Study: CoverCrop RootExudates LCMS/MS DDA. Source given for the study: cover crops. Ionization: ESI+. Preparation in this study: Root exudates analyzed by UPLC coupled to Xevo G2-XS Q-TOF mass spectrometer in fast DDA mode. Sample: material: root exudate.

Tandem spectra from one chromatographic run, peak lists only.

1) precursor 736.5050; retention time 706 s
mz=132.054; y=68
mz=393.214; y=77
mz=481.904; y=71
mz=493.319; y=79
mz=533.361; y=79
mz=538.451; y=125
mz=556.458; y=1000
mz=557.459; y=114
mz=574.471; y=187
mz=575.474; y=140
mz=576.447; y=150
mz=577.410; y=99
mz=619.929; y=145
mz=719.463; y=71

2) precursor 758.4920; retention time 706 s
mz=89.062; y=23
mz=126.992; y=23
mz=184.075; y=44
mz=283.261; y=89
mz=283.274; y=37
mz=284.262; y=46
mz=534.778; y=32
mz=549.518; y=35
mz=564.508; y=29
mz=700.799; y=40
mz=711.439; y=40
mz=712.827; y=32
mz=741.529; y=30
mz=758.503; y=1000

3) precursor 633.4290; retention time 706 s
mz=213.119; y=53
mz=279.195; y=59
mz=303.133; y=77
mz=338.974; y=102
mz=383.056; y=96
mz=421.337; y=53
mz=470.368; y=76
mz=492.355; y=85
mz=517.319; y=55
mz=530.344; y=66
mz=556.809; y=62
mz=574.472; y=53
mz=587.360; y=77
mz=633.435; y=1000

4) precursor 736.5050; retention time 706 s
mz=221.049; y=148
mz=400.328; y=148
mz=437.006; y=276
mz=520.447; y=249
mz=556.451; y=1000
mz=556.469; y=861
mz=557.461; y=583
mz=574.460; y=217
mz=574.481; y=201
mz=575.466; y=146
mz=575.483; y=225
mz=629.816; y=170
mz=688.427; y=228
mz=736.500; y=410

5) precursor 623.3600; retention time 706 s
mz=155.147; y=192
mz=156.098; y=235
mz=266.249; y=164
mz=267.104; y=256
mz=294.930; y=207
mz=344.979; y=299
mz=367.151; y=762
mz=440.748; y=178
mz=505.358; y=1000
mz=505.383; y=164
mz=540.940; y=164
mz=553.661; y=171
mz=571.452; y=285
mz=603.689; y=328

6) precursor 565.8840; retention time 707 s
mz=140.071; y=234
mz=249.237; y=757
mz=255.164; y=1000
mz=256.268; y=383
mz=268.143; y=495
mz=285.292; y=336
mz=359.805; y=234
mz=443.799; y=234
mz=443.820; y=374
mz=446.173; y=262
mz=508.378; y=318
mz=522.102; y=271
mz=531.345; y=336
mz=531.532; y=879

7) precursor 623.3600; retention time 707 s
mz=172.107; y=409
mz=201.092; y=395
mz=239.233; y=521
mz=257.144; y=451
mz=261.226; y=760
mz=278.945; y=366
mz=291.113; y=451
mz=343.345; y=1000
mz=413.166; y=352
mz=523.373; y=422
mz=552.945; y=507
mz=566.818; y=451
mz=574.356; y=451
mz=588.380; y=366

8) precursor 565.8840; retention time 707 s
mz=125.097; y=650
mz=175.126; y=667
mz=245.027; y=733
mz=248.057; y=567
mz=310.244; y=600
mz=328.346; y=717
mz=422.238; y=683
mz=440.137; y=600
mz=442.810; y=683
mz=464.893; y=550
mz=486.550; y=600
mz=506.436; y=1000
mz=549.463; y=850
mz=565.876; y=450

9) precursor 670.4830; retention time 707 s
mz=123.116; y=87
mz=133.083; y=128
mz=159.138; y=75
mz=177.115; y=68
mz=242.156; y=96
mz=283.263; y=1000
mz=283.273; y=262
mz=284.265; y=342
mz=407.227; y=84
mz=415.338; y=103
mz=507.345; y=68
mz=605.984; y=68
mz=630.411; y=71
mz=655.383; y=105

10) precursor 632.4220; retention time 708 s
mz=259.164; y=397
mz=276.070; y=429
mz=297.161; y=429
mz=347.273; y=730
mz=349.359; y=1000
mz=363.152; y=349
mz=397.291; y=524
mz=464.945; y=603
mz=484.372; y=460
mz=486.323; y=556
mz=517.302; y=365
mz=544.428; y=381
mz=575.481; y=524
mz=597.370; y=381

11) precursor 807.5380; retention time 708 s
mz=120.086; y=33
mz=140.073; y=57
mz=265.890; y=49
mz=404.367; y=33
mz=467.386; y=39
mz=479.231; y=33
mz=544.214; y=32
mz=608.644; y=38
mz=631.393; y=150
mz=673.517; y=35
mz=745.573; y=45
mz=785.486; y=46
mz=787.513; y=47
mz=807.536; y=1000

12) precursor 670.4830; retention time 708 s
mz=89.058; y=166
mz=133.088; y=263
mz=177.118; y=189
mz=283.257; y=972
mz=283.271; y=1000
mz=284.269; y=449
mz=327.293; y=97
mz=327.313; y=114
mz=431.286; y=94
mz=541.507; y=94
mz=632.930; y=94
mz=634.393; y=111
mz=653.486; y=174
mz=654.485; y=120

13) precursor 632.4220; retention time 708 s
mz=167.090; y=537
mz=277.156; y=667
mz=309.133; y=482
mz=326.320; y=1000
mz=328.059; y=630
mz=395.252; y=463
mz=444.197; y=593
mz=469.366; y=463
mz=477.400; y=648
mz=481.278; y=574
mz=507.350; y=482
mz=574.427; y=482
mz=591.346; y=556
mz=610.276; y=778

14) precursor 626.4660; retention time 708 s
mz=73.030; y=36
mz=89.065; y=142
mz=95.090; y=45
mz=113.064; y=45
mz=143.113; y=81
mz=234.157; y=63
mz=283.260; y=1000
mz=283.280; y=253
mz=284.270; y=236
mz=285.282; y=50
mz=407.230; y=39
mz=455.340; y=40
mz=582.417; y=46
mz=609.459; y=89

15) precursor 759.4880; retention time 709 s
mz=235.159; y=53
mz=283.262; y=39
mz=284.268; y=24
mz=405.267; y=28
mz=477.167; y=26
mz=514.242; y=33
mz=516.982; y=31
mz=551.322; y=29
mz=674.529; y=33
mz=710.959; y=23
mz=715.552; y=34
mz=723.348; y=27
mz=745.773; y=26
mz=759.494; y=1000

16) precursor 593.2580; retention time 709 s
mz=113.913; y=218
mz=142.161; y=281
mz=146.095; y=302
mz=207.182; y=190
mz=214.163; y=351
mz=336.334; y=267
mz=367.211; y=197
mz=466.471; y=393
mz=470.409; y=183
mz=533.257; y=390
mz=545.403; y=274
mz=558.395; y=267
mz=575.357; y=218
mz=593.253; y=1000

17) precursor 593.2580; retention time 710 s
mz=301.193; y=537
mz=337.275; y=444
mz=345.175; y=592
mz=363.284; y=500
mz=421.293; y=611
mz=461.238; y=463
mz=478.343; y=481
mz=500.802; y=592
mz=525.300; y=537
mz=532.549; y=630
mz=533.258; y=1000
mz=534.262; y=908
mz=569.257; y=481
mz=575.470; y=518

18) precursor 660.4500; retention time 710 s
mz=171.099; y=133
mz=227.129; y=336
mz=227.137; y=146
mz=397.210; y=277
mz=397.225; y=358
mz=397.259; y=103
mz=415.247; y=1000
mz=455.316; y=136
mz=455.342; y=347
mz=456.338; y=90
mz=625.429; y=462
mz=625.455; y=324
mz=626.444; y=262
mz=660.459; y=171

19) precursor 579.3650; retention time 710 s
mz=127.146; y=609
mz=200.101; y=827
mz=271.086; y=544
mz=286.183; y=544
mz=295.148; y=522
mz=310.179; y=609
mz=323.115; y=1000
mz=356.134; y=718
mz=505.341; y=978
mz=517.422; y=544
mz=520.429; y=718
mz=544.320; y=891
mz=545.369; y=587
mz=554.363; y=565

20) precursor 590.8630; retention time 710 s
mz=143.116; y=167
mz=172.930; y=185
mz=271.146; y=161
mz=310.320; y=304
mz=363.225; y=173
mz=372.256; y=185
mz=417.789; y=155
mz=418.252; y=179
mz=545.347; y=1000
mz=548.421; y=155
mz=554.380; y=179
mz=554.400; y=203
mz=554.861; y=262
mz=579.320; y=167

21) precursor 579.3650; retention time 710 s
mz=185.082; y=408
mz=223.887; y=366
mz=281.217; y=648
mz=291.201; y=662
mz=301.070; y=338
mz=336.188; y=493
mz=365.112; y=507
mz=380.878; y=338
mz=425.099; y=521
mz=431.348; y=366
mz=436.315; y=352
mz=475.239; y=465
mz=480.327; y=1000
mz=490.221; y=423

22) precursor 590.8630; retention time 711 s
mz=309.327; y=147
mz=335.356; y=160
mz=372.159; y=160
mz=386.206; y=125
mz=424.787; y=143
mz=495.435; y=134
mz=503.412; y=169
mz=529.446; y=125
mz=532.885; y=152
mz=545.323; y=285
mz=545.354; y=1000
mz=549.374; y=178
mz=554.366; y=321
mz=554.867; y=183

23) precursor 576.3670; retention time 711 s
mz=193.122; y=340
mz=208.109; y=330
mz=233.187; y=866
mz=241.209; y=526
mz=291.224; y=340
mz=304.177; y=299
mz=322.171; y=361
mz=335.227; y=392
mz=446.308; y=433
mz=477.301; y=433
mz=477.389; y=392
mz=485.414; y=320
mz=550.222; y=1000
mz=558.373; y=392

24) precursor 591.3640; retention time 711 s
mz=133.085; y=167
mz=180.899; y=139
mz=200.206; y=125
mz=233.067; y=180
mz=261.039; y=130
mz=277.214; y=116
mz=279.139; y=139
mz=310.313; y=139
mz=347.268; y=116
mz=545.345; y=606
mz=546.350; y=476
mz=546.380; y=199
mz=558.206; y=130
mz=591.367; y=1000

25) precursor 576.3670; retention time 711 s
mz=169.025; y=382
mz=178.116; y=485
mz=189.157; y=412
mz=291.199; y=574
mz=293.301; y=603
mz=353.197; y=514
mz=431.243; y=412
mz=432.973; y=441
mz=461.293; y=1000
mz=475.074; y=661
mz=517.439; y=574
mz=530.396; y=1000
mz=536.336; y=456
mz=536.955; y=397

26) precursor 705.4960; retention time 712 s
mz=167.107; y=349
mz=349.289; y=762
mz=393.340; y=571
mz=438.804; y=730
mz=458.354; y=397
mz=533.344; y=365
mz=563.391; y=445
mz=570.405; y=1000
mz=669.440; y=794
mz=675.226; y=365
mz=678.413; y=730
mz=678.472; y=492
mz=689.386; y=429
mz=705.498; y=962

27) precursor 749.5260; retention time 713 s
mz=184.068; y=381
mz=335.240; y=381
mz=420.890; y=524
mz=450.332; y=397
mz=464.167; y=429
mz=472.188; y=556
mz=492.286; y=429
mz=545.341; y=1000
mz=592.364; y=397
mz=664.113; y=365
mz=671.441; y=619
mz=681.554; y=714
mz=741.203; y=444
mz=746.184; y=381

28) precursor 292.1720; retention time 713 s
mz=163.118; y=461
mz=207.116; y=697
mz=208.112; y=792
mz=209.974; y=663
mz=221.120; y=389
mz=234.129; y=418
mz=249.176; y=663
mz=249.932; y=749
mz=250.158; y=562
mz=250.970; y=821
mz=251.130; y=447
mz=275.273; y=447
mz=277.094; y=1000
mz=277.105; y=375

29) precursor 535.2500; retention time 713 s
mz=93.075; y=658
mz=118.970; y=539
mz=149.137; y=658
mz=161.026; y=395
mz=221.085; y=658
mz=239.241; y=408
mz=255.169; y=618
mz=265.990; y=539
mz=267.270; y=553
mz=316.271; y=460
mz=355.068; y=566
mz=413.830; y=1000
mz=453.804; y=718
mz=507.281; y=618

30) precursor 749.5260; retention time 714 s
mz=149.135; y=296
mz=267.128; y=310
mz=319.019; y=634
mz=377.152; y=437
mz=395.124; y=437
mz=417.334; y=1000
mz=435.460; y=324
mz=542.480; y=310
mz=645.711; y=338
mz=659.459; y=366
mz=663.076; y=296
mz=706.492; y=479
mz=727.937; y=423
mz=731.685; y=352

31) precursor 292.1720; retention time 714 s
mz=104.017; y=330
mz=153.031; y=236
mz=220.110; y=226
mz=235.137; y=236
mz=250.970; y=1000
mz=251.995; y=226
mz=262.157; y=226
mz=264.077; y=292
mz=264.090; y=236
mz=276.084; y=346
mz=276.099; y=493
mz=277.082; y=702
mz=277.094; y=694
mz=277.162; y=641

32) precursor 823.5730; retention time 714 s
mz=236.140; y=18
mz=356.291; y=17
mz=491.325; y=18
mz=506.385; y=17
mz=517.299; y=17
mz=540.822; y=19
mz=559.297; y=18
mz=593.475; y=18
mz=603.322; y=40
mz=637.426; y=32
mz=669.518; y=25
mz=767.350; y=20
mz=771.524; y=18
mz=823.577; y=1000

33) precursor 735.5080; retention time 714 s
mz=115.077; y=628
mz=274.189; y=581
mz=312.263; y=1000
mz=322.141; y=535
mz=348.245; y=860
mz=395.239; y=605
mz=500.265; y=954
mz=522.436; y=930
mz=523.315; y=698
mz=593.793; y=581
mz=680.265; y=884
mz=683.537; y=581
mz=691.369; y=651
mz=718.464; y=558

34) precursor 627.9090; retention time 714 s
mz=133.093; y=29
mz=197.106; y=29
mz=341.034; y=29
mz=374.039; y=41
mz=383.332; y=31
mz=395.195; y=34
mz=475.333; y=95
mz=527.457; y=47
mz=549.408; y=48
mz=593.270; y=55
mz=596.900; y=38
mz=597.385; y=42
mz=621.881; y=32
mz=627.917; y=1000

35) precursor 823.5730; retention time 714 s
mz=184.078; y=40
mz=184.085; y=29
mz=233.077; y=25
mz=259.130; y=48
mz=330.177; y=43
mz=341.014; y=30
mz=343.118; y=33
mz=545.343; y=38
mz=609.612; y=43
mz=622.363; y=33
mz=629.397; y=25
mz=641.515; y=26
mz=647.060; y=27
mz=823.578; y=1000

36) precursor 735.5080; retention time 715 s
mz=183.137; y=558
mz=233.158; y=462
mz=348.156; y=1000
mz=442.297; y=692
mz=444.489; y=462
mz=505.334; y=808
mz=521.319; y=731
mz=550.386; y=462
mz=564.388; y=538
mz=635.344; y=462
mz=635.964; y=481
mz=641.236; y=538
mz=678.346; y=577
mz=678.373; y=481

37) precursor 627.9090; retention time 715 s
mz=60.052; y=296
mz=139.082; y=774
mz=167.173; y=352
mz=204.152; y=352
mz=311.244; y=535
mz=391.124; y=394
mz=408.285; y=296
mz=416.261; y=366
mz=462.086; y=338
mz=483.365; y=605
mz=565.341; y=465
mz=581.375; y=1000
mz=588.724; y=436
mz=611.543; y=521

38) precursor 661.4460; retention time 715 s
mz=302.089; y=910
mz=351.833; y=433
mz=352.018; y=552
mz=383.222; y=701
mz=501.869; y=552
mz=545.334; y=1000
mz=546.346; y=448
mz=547.396; y=388
mz=548.920; y=716
mz=556.394; y=478
mz=624.397; y=746
mz=627.416; y=657
mz=647.069; y=433
mz=661.440; y=953

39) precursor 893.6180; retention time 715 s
mz=356.257; y=29
mz=393.113; y=55
mz=492.958; y=28
mz=570.224; y=45
mz=591.219; y=38
mz=595.362; y=35
mz=658.917; y=50
mz=721.500; y=38
mz=797.527; y=44
mz=821.027; y=41
mz=830.470; y=58
mz=850.430; y=35
mz=884.167; y=43
mz=893.623; y=1000

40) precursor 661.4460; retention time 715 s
mz=131.072; y=619
mz=149.063; y=473
mz=243.120; y=506
mz=329.296; y=409
mz=379.194; y=456
mz=396.279; y=407
mz=458.364; y=424
mz=472.447; y=424
mz=474.056; y=603
mz=541.404; y=456
mz=541.417; y=1000
mz=552.283; y=587
mz=594.453; y=489
mz=651.816; y=407

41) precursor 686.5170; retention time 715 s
mz=133.086; y=1000
mz=133.092; y=220
mz=164.005; y=214
mz=164.014; y=323
mz=177.107; y=214
mz=182.074; y=151
mz=309.193; y=188
mz=344.323; y=178
mz=372.187; y=387
mz=545.356; y=167
mz=644.444; y=215
mz=652.298; y=210
mz=663.474; y=178
mz=666.978; y=204

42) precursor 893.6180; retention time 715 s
mz=89.083; y=28
mz=97.100; y=28
mz=173.122; y=29
mz=384.204; y=20
mz=476.027; y=21
mz=550.241; y=18
mz=621.383; y=30
mz=692.375; y=34
mz=702.340; y=21
mz=727.320; y=22
mz=794.369; y=19
mz=800.461; y=19
mz=877.639; y=45
mz=893.626; y=1000

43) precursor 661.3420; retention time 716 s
mz=152.075; y=765
mz=199.057; y=706
mz=217.134; y=794
mz=299.140; y=794
mz=353.345; y=676
mz=402.289; y=735
mz=460.125; y=765
mz=465.034; y=765
mz=541.430; y=971
mz=580.960; y=971
mz=585.322; y=1000
mz=594.339; y=706
mz=602.383; y=1000
mz=604.419; y=971

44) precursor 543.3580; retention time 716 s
mz=97.057; y=531
mz=157.080; y=531
mz=222.147; y=551
mz=231.020; y=551
mz=243.075; y=878
mz=269.101; y=755
mz=339.287; y=510
mz=374.292; y=919
mz=376.302; y=551
mz=387.297; y=817
mz=458.241; y=673
mz=505.332; y=1000
mz=526.431; y=571
mz=543.352; y=763

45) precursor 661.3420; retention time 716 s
mz=131.070; y=434
mz=263.187; y=337
mz=372.208; y=1000
mz=388.769; y=398
mz=454.338; y=651
mz=461.008; y=398
mz=510.864; y=410
mz=527.269; y=362
mz=541.373; y=566
mz=591.327; y=349
mz=603.135; y=506
mz=605.575; y=398
mz=627.405; y=349
mz=627.422; y=422

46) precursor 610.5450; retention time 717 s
mz=153.097; y=56
mz=255.221; y=150
mz=255.244; y=76
mz=283.264; y=1000
mz=283.292; y=180
mz=311.292; y=74
mz=369.783; y=66
mz=384.210; y=74
mz=506.357; y=104
mz=553.388; y=60
mz=569.304; y=68
mz=576.345; y=62
mz=580.403; y=70
mz=592.454; y=64

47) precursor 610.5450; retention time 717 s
mz=89.061; y=76
mz=255.224; y=113
mz=267.101; y=95
mz=282.289; y=76
mz=283.263; y=1000
mz=284.279; y=200
mz=311.282; y=76
mz=311.293; y=76
mz=327.218; y=150
mz=357.320; y=80
mz=393.306; y=92
mz=396.228; y=76
mz=498.251; y=86
mz=529.263; y=101

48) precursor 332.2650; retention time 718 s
mz=70.064; y=103
mz=72.080; y=112
mz=79.055; y=129
mz=81.034; y=266
mz=81.071; y=316
mz=93.071; y=207
mz=95.085; y=228
mz=98.060; y=1000
mz=109.100; y=174
mz=124.078; y=236
mz=150.092; y=194
mz=152.107; y=116
mz=278.287; y=122
mz=304.302; y=155

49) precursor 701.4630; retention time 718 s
mz=132.120; y=45
mz=169.130; y=42
mz=249.184; y=40
mz=275.087; y=91
mz=301.286; y=42
mz=415.255; y=48
mz=444.200; y=44
mz=527.372; y=132
mz=561.486; y=86
mz=605.448; y=42
mz=619.222; y=40
mz=658.554; y=57
mz=683.503; y=75
mz=701.463; y=1000

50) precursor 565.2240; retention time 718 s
mz=227.202; y=155
mz=244.091; y=180
mz=246.113; y=161
mz=336.187; y=180
mz=420.220; y=155
mz=442.804; y=495
mz=448.212; y=601
mz=461.315; y=310
mz=479.268; y=155
mz=503.233; y=1000
mz=503.254; y=954
mz=504.248; y=285
mz=521.265; y=619
mz=522.272; y=520

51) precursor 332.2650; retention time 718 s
mz=67.055; y=129
mz=72.082; y=230
mz=81.032; y=124
mz=81.068; y=178
mz=81.074; y=157
mz=93.071; y=170
mz=95.050; y=126
mz=95.086; y=274
mz=98.062; y=1000
mz=109.103; y=262
mz=121.104; y=187
mz=124.078; y=304
mz=152.108; y=157
mz=304.305; y=140

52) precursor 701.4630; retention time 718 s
mz=104.077; y=457
mz=131.089; y=371
mz=175.137; y=543
mz=271.154; y=500
mz=343.204; y=457
mz=362.761; y=357
mz=441.176; y=357
mz=503.294; y=514
mz=531.073; y=543
mz=561.494; y=428
mz=562.485; y=357
mz=601.235; y=386
mz=604.454; y=1000
mz=612.438; y=457

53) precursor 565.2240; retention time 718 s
mz=210.105; y=675
mz=267.271; y=1000
mz=288.148; y=420
mz=371.041; y=449
mz=408.259; y=464
mz=442.203; y=464
mz=443.790; y=435
mz=466.197; y=405
mz=503.251; y=749
mz=504.235; y=449
mz=521.251; y=944
mz=522.255; y=554
mz=525.393; y=464
mz=538.378; y=449

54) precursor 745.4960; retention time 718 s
mz=277.227; y=52
mz=288.732; y=41
mz=307.202; y=37
mz=448.197; y=44
mz=453.118; y=44
mz=500.257; y=35
mz=503.255; y=44
mz=518.401; y=40
mz=519.371; y=77
mz=576.528; y=68
mz=649.448; y=61
mz=689.750; y=44
mz=697.438; y=39
mz=745.493; y=1000

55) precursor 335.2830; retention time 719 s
mz=80.954; y=1000
mz=81.071; y=728
mz=82.075; y=643
mz=95.085; y=528
mz=96.094; y=976
mz=110.066; y=614
mz=137.066; y=543
mz=155.125; y=771
mz=161.138; y=586
mz=165.099; y=671
mz=170.161; y=671
mz=197.168; y=486
mz=201.034; y=571
mz=279.179; y=514

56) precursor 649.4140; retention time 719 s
mz=217.197; y=1000
mz=240.159; y=528
mz=301.070; y=681
mz=435.314; y=653
mz=501.379; y=736
mz=531.318; y=389
mz=540.379; y=403
mz=577.921; y=528
mz=580.460; y=403
mz=610.347; y=486
mz=613.436; y=444
mz=620.902; y=653
mz=626.831; y=444
mz=631.404; y=542

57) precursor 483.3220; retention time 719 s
mz=81.067; y=572
mz=89.062; y=1000
mz=125.000; y=667
mz=132.995; y=834
mz=153.970; y=643
mz=188.111; y=595
mz=303.012; y=595
mz=338.846; y=667
mz=361.176; y=1000
mz=397.181; y=1000
mz=402.179; y=714
mz=442.299; y=572
mz=443.296; y=643
mz=465.329; y=619

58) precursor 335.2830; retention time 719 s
mz=72.082; y=505
mz=79.063; y=1000
mz=81.070; y=903
mz=93.071; y=626
mz=95.083; y=586
mz=97.105; y=835
mz=109.109; y=565
mz=121.101; y=539
mz=122.105; y=484
mz=131.091; y=560
mz=142.121; y=560
mz=147.122; y=539
mz=160.123; y=660
mz=233.145; y=758

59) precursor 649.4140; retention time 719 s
mz=193.168; y=759
mz=209.018; y=519
mz=235.092; y=481
mz=252.131; y=815
mz=327.053; y=630
mz=379.278; y=630
mz=390.717; y=463
mz=426.322; y=778
mz=449.069; y=444
mz=468.142; y=741
mz=504.780; y=444
mz=524.098; y=463
mz=533.382; y=648
mz=643.742; y=1000

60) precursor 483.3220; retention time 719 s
mz=109.103; y=500
mz=125.097; y=975
mz=133.084; y=500
mz=151.150; y=600
mz=165.129; y=550
mz=203.070; y=525
mz=226.141; y=625
mz=281.957; y=975
mz=321.224; y=575
mz=323.208; y=1000
mz=329.143; y=525
mz=361.172; y=525
mz=401.169; y=825
mz=442.329; y=900
